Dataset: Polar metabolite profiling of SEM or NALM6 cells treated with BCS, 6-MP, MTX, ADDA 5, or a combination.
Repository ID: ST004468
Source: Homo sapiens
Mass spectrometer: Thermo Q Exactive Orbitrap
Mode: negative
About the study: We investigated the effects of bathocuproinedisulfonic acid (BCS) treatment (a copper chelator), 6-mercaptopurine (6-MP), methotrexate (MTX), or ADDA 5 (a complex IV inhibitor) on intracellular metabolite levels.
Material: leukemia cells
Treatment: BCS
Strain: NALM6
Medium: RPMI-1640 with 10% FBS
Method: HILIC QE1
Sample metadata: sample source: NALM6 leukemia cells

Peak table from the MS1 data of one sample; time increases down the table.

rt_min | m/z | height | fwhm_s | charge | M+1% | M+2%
3.54 | 258.093 | 4.1e6 | 6 | - | - | -
3.54 | 139.985 | 3.7e6 | 11 | - | - | -
3.54 | 335.017 | 3.0e6 | 7 | - | - | -
3.54 | 246.970 | 1.8e6 | 6 | - | - | -
3.54 | 380.987 | 1.8e6 | 4 | - | - | -
3.54 | 395.015 | 1.7e6 | 8 | - | - | -
3.54 | 156.001 | 1.6e6 | 10 | - | - | -
3.54 | 193.987 | 1.6e6 | 8 | - | - | -
3.54 | 151.051 | 1.3e6 | 6 | - | - | -
3.54 | 196.040 | 1.3e6 | 6 | - | - | -
3.54 | 141.955 | 1.2e6 | 6 | - | - | -
3.54 | 108.004 | 1.2e6 | 8 | - | - | -
3.54 | 339.961 | 1.2e6 | 10 | - | - | -
3.54 | 192.030 | 1.1e6 | 8 | - | - | -
3.54 | 275.013 | 1.0e6 | 17 | - | - | -
3.56 | 228.997 | 5.9e6 | 5 | - | - | -
3.56 | 258.008 | 4.9e6 | 5 | - | - | -
3.56 | 177.979 | 4.8e6 | 19 | - | - | -
3.56 | 188.984 | 4.4e6 | 19 | - | - | -
3.56 | 257.872 | 4.0e6 | 7 | - | - | -
3.56 | 257.952 | 3.8e6 | 9 | - | - | -
3.56 | 120.999 | 3.6e6 | 30 | - | - | -
3.56 | 236.969 | 3.3e6 | 7 | - | - | -
3.56 | 212.018 | 2.9e6 | 19 | - | - | -
3.56 | 247.978 | 2.9e6 | 10 | - | - | -
3.56 | 168.046 | 2.8e6 | 19 | - | - | -
3.56 | 241.974 | 2.7e6 | 5 | - | - | -
3.56 | 218.990 | 2.6e6 | 14 | - | - | -
3.56 | 124.987 | 2.6e6 | 19 | - | - | -
3.56 | 257.935 | 2.6e6 | 6 | - | - | -
3.56 | 111.009 | 2.4e6 | 10 | - | - | -
3.56 | 220.974 | 2.3e6 | 17 | - | - | -
3.56 | 101.024 | 2.0e6 | 10 | - | - | -
3.56 | 366.970 | 2.0e6 | 16 | - | - | -
3.56 | 257.948 | 1.9e6 | 7 | - | - | -
3.56 | 351.012 | 1.4e6 | 13 | - | - | -
3.59 | 98.743 | 4.7e6 | 8 | - | - | -
3.59 | 173.007 | 3.5e6 | 19 | - | - | -
3.59 | 156.959 | 3.3e6 | 17 | - | - | -
3.59 | 167.005 | 3.1e6 | 14 | - | - | -
3.59 | 78.906 | 2.8e6 | 13 | - | - | -
3.59 | 138.969 | 2.4e6 | 17 | - | - | -
3.59 | 84.975 | 2.2e6 | 19 | - | - | -
3.62 | 234.970 | 6.3e6 | 18 | - | - | -
3.62 | 812.921 | 6.2e6 | 10 | - | - | -
3.62 | 134.007 | 4.9e6 | 19 | - | - | -
3.62 | 139.985 | 4.0e6 | 19 | - | - | -
3.62 | 205.974 | 3.6e6 | 19 | - | - | -
3.62 | 126.986 | 3.6e6 | 21 | - | - | -
3.62 | 257.956 | 2.9e6 | 10 | - | - | -
3.62 | 189.979 | 2.7e6 | 14 | - | - | -
3.62 | 140.990 | 2.7e6 | 21 | - | - | -
3.62 | 154.996 | 2.6e6 | 14 | - | - | -
3.62 | 155.966 | 2.6e6 | 17 | - | - | -
3.62 | 492.933 | 2.5e6 | 3 | - | - | -
3.62 | 219.982 | 2.2e6 | 14 | - | - | -
3.62 | 340.954 | 1.4e6 | 13 | - | - | -
3.64 | 153.992 | 6.4e6 | 8 | - | - | -
3.64 | 170.010 | 4.3e6 | 14 | - | - | -
3.64 | 198.002 | 3.9e6 | 19 | - | - | -
3.64 | 257.868 | 3.3e6 | 9 | - | - | -
3.64 | 174.015 | 2.1e6 | 10 | - | - | -
3.64 | 795.938 | 2.1e6 | 8 | - | - | -
3.64 | 91.727 | 2.1e6 | 22 | - | - | -
3.64 | 293.969 | 2.0e6 | 27 | - | - | -
3.64 | 198.986 | 2.0e6 | 8 | - | - | -
3.64 | 273.985 | 1.7e6 | 5 | - | - | -
3.64 | 88.105 | 1.6e6 | 10 | - | - | -
3.66 | 274.001 | 1.5e6 | 10 | - | - | -
3.67 | 822.911 | 5.7e6 | 10 | - | - | -
3.67 | 87.996 | 3.9e6 | 16 | - | - | -
3.67 | 87.995 | 3.1e6 | 11 | - | - | -
3.67 | 277.990 | 3.1e6 | 6 | - | - | -
3.67 | 352.981 | 2.9e6 | 21 | - | - | -
3.67 | 394.916 | 2.7e6 | 6 | - | - | -
3.67 | 258.012 | 2.7e6 | 7 | - | - | -
3.67 | 192.979 | 2.6e6 | 19 | - | - | -
3.67 | 395.174 | 2.4e6 | 10 | - | - | -
3.67 | 364.992 | 1.7e6 | 19 | - | - | -
3.67 | 244.008 | 1.4e6 | 12 | - | - | -
3.67 | 258.029 | 1.2e6 | 8 | - | - | -
3.69 | 398.957 | 4.5e6 | 6 | - | - | -
3.69 | 321.985 | 4.1e6 | 12 | - | - | -
3.69 | 277.944 | 1.7e6 | 6 | - | - | -
3.70 | 259.971 | 5.8e6 | 17 | - | - | -
3.70 | 206.990 | 5.5e6 | 32 | - | - | -
3.70 | 214.987 | 5.0e6 | 30 | - | - | -
3.70 | 174.002 | 4.3e6 | 19 | - | - | -
3.70 | 123.994 | 4.1e6 | 19 | - | - | -
3.70 | 233.977 | 3.8e6 | 8 | - | - | -
3.70 | 232.986 | 3.6e6 | 13 | - | - | -
3.70 | 263.972 | 1.8e6 | 5 | - | - | -
3.72 | 229.016 | 3.7e6 | 5 | - | - | -
3.75 | 278.999 | 1.6e6 | 6 | - | - | -
3.75 | 105.020 | 1.6e6 | 6 | - | - | -
3.78 | 234.985 | 5.7e6 | 11 | - | - | -
3.78 | 182.010 | 5.1e6 | 19 | - | - | -
3.78 | 225.997 | 4.6e6 | 11 | - | - | -
3.78 | 153.007 | 2.4e6 | 10 | - | - | -
3.78 | 229.999 | 1.7e6 | 3 | - | - | -
3.79 | 395.946 | 2.3e6 | 8 | - | - | -
3.79 | 395.941 | 1.9e6 | 11 | - | - | -
3.80 | 306.967 | 5.1e6 | 42 | - | - | -
3.80 | 306.971 | 4.7e6 | 6 | - | - | -
3.80 | 394.923 | 3.7e6 | 25 | - | - | -
3.80 | 154.996 | 3.2e6 | 10 | - | - | -
3.80 | 307.010 | 2.7e6 | 5 | - | - | -
3.80 | 277.944 | 2.6e6 | 5 | - | - | -
3.80 | 257.952 | 2.3e6 | 5 | - | - | -
3.80 | 395.015 | 1.9e6 | 5 | - | - | -
3.80 | 394.909 | 1.6e6 | 6 | - | - | -
3.80 | 259.003 | 1.5e6 | 5 | - | - | -
3.80 | 258.016 | 1.5e6 | 8 | - | - | -
3.80 | 244.008 | 1.0e6 | 5 | - | - | -
3.80 | 345.002 | 8.4e5 | 6 | - | - | -
3.80 | 263.991 | 6.2e5 | 5 | - | - | -
3.80 | 230.009 | 6.2e5 | 6 | - | - | -
3.80 | 288.976 | 5.8e5 | 8 | - | - | -
3.80 | 412.956 | 4.5e5 | 6 | - | - | -
3.83 | 262.984 | 4.0e6 | 6 | - | - | -
3.83 | 257.872 | 3.8e6 | 6 | - | - | -
3.83 | 168.046 | 3.6e6 | 8 | - | - | -
3.83 | 258.096 | 3.6e6 | 6 | - | - | -
3.83 | 123.994 | 3.4e6 | 8 | - | - | -
3.83 | 201.021 | 3.3e6 | 8 | - | - | -
3.83 | 220.974 | 2.5e6 | 8 | - | - | -
3.83 | 228.008 | 2.5e6 | 16 | - | - | -
3.83 | 136.004 | 2.4e6 | 8 | - | - | -
3.83 | 219.982 | 2.0e6 | 8 | - | - | -
3.83 | 230.004 | 1.2e6 | 5 | - | - | -
3.85 | 134.007 | 4.0e6 | 8 | - | - | -
3.85 | 202.987 | 3.6e6 | 30 | - | - | -
3.85 | 188.984 | 3.3e6 | 8 | - | - | -
3.85 | 167.005 | 3.0e6 | 21 | - | - | -
3.85 | 212.018 | 2.9e6 | 8 | - | - | -
3.85 | 124.987 | 2.8e6 | 21 | - | - | -
3.85 | 184.023 | 2.6e6 | 8 | - | - | -
3.85 | 205.974 | 2.3e6 | 8 | - | - | -
3.85 | 394.757 | 1.9e6 | 11 | - | - | -
3.85 | 367.006 | 9.6e5 | 6 | - | - | -
3.88 | 82.996 | 5.4e6 | 21 | - | - | -
3.88 | 307.004 | 4.9e6 | 8 | - | - | -
3.88 | 177.979 | 4.8e6 | 8 | - | - | -
3.88 | 87.996 | 3.1e6 | 10 | - | - | -
3.88 | 243.985 | 2.9e6 | 13 | - | - | -
3.88 | 261.990 | 2.3e6 | 5 | - | - | -
3.88 | 189.979 | 2.2e6 | 6 | - | - | -
3.88 | 153.989 | 2.2e6 | 10 | - | - | -
3.88 | 275.014 | 1.3e6 | 8 | - | - | -
3.91 | 153.992 | 5.6e6 | 11 | - | - | -
3.91 | 234.970 | 4.7e6 | 28 | - | - | -
3.91 | 226.010 | 3.3e6 | 14 | - | - | -
3.91 | 88.106 | 2.0e6 | 14 | - | - | -
3.91 | 310.977 | 1.9e6 | 9 | - | - | -
3.91 | 258.024 | 1.8e6 | 9 | - | - | -
3.96 | 258.012 | 4.6e6 | 5 | - | - | -
3.96 | 257.956 | 4.2e6 | 12 | - | - | -
3.96 | 256.974 | 3.4e6 | 4 | - | - | -
3.96 | 258.998 | 2.7e6 | 10 | - | - | -
3.98 | 416.947 | 1.2e6 | 6 | - | - | -
3.99 | 154.963 | 6.3e6 | 10 | - | - | -
3.99 | 120.999 | 2.7e6 | 10 | - | - | -
3.99 | 263.991 | 1.8e6 | 6 | - | - | -
3.99 | 309.993 | 1.7e6 | 6 | - | - | -
4.04 | 185.969 | 5.6e6 | 10 | - | - | -
4.04 | 154.996 | 4.2e6 | 10 | - | - | -
4.04 | 164.018 | 3.9e6 | 10 | - | - | -
4.04 | 123.994 | 3.6e6 | 6 | - | - | -
4.04 | 78.906 | 3.3e6 | 8 | - | - | -
4.04 | 395.023 | 2.3e6 | 5 | - | - | -
4.04 | 84.975 | 1.8e6 | 8 | - | - | -
4.04 | 111.986 | 1.8e6 | 6 | - | - | -
4.04 | 177.002 | 1.6e6 | 6 | - | - | -
4.04 | 151.994 | 1.6e6 | 10 | - | - | -
4.04 | 170.991 | 1.2e6 | 6 | - | - | -
4.04 | 278.999 | 8.1e5 | 10 | - | - | -
4.04 | 94.981 | 7.2e5 | 6 | - | - | -
4.06 | 261.668 | 2.5e6 | 13 | - | - | -
4.06 | 394.901 | 5.8e5 | 6 | - | - | -
4.07 | 98.743 | 4.6e6 | 10 | - | - | -
4.07 | 201.021 | 4.1e6 | 10 | - | - | -
4.07 | 126.986 | 3.3e6 | 10 | - | - | -
4.07 | 220.974 | 3.1e6 | 12 | - | - | -
4.07 | 87.996 | 2.9e6 | 11 | - | - | -
4.07 | 795.935 | 2.8e6 | 6 | - | - | -
4.07 | 139.023 | 2.5e6 | 10 | - | - | -
4.07 | 395.015 | 1.9e6 | 12 | - | - | -
4.07 | 277.944 | 1.8e6 | 3 | - | - | -
4.07 | 148.994 | 1.8e6 | 10 | - | - | -
4.07 | 218.990 | 1.6e6 | 8 | - | - | -
4.07 | 139.981 | 1.4e6 | 6 | - | - | -
4.07 | 76.748 | 1.3e6 | 6 | - | - | -
4.07 | 246.970 | 1.3e6 | 8 | - | - | -
4.07 | 147.015 | 1.3e6 | 6 | - | - | -
4.07 | 199.991 | 1.3e6 | 6 | - | - | -
4.07 | 259.919 | 8.8e5 | 6 | - | - | -
4.09 | 154.985 | 5.9e6 | 21 | - | - | -
4.09 | 207.983 | 5.0e6 | 43 | - | - | -
4.09 | 177.979 | 3.7e6 | 10 | - | - | -
4.09 | 189.979 | 2.1e6 | 10 | - | - | -
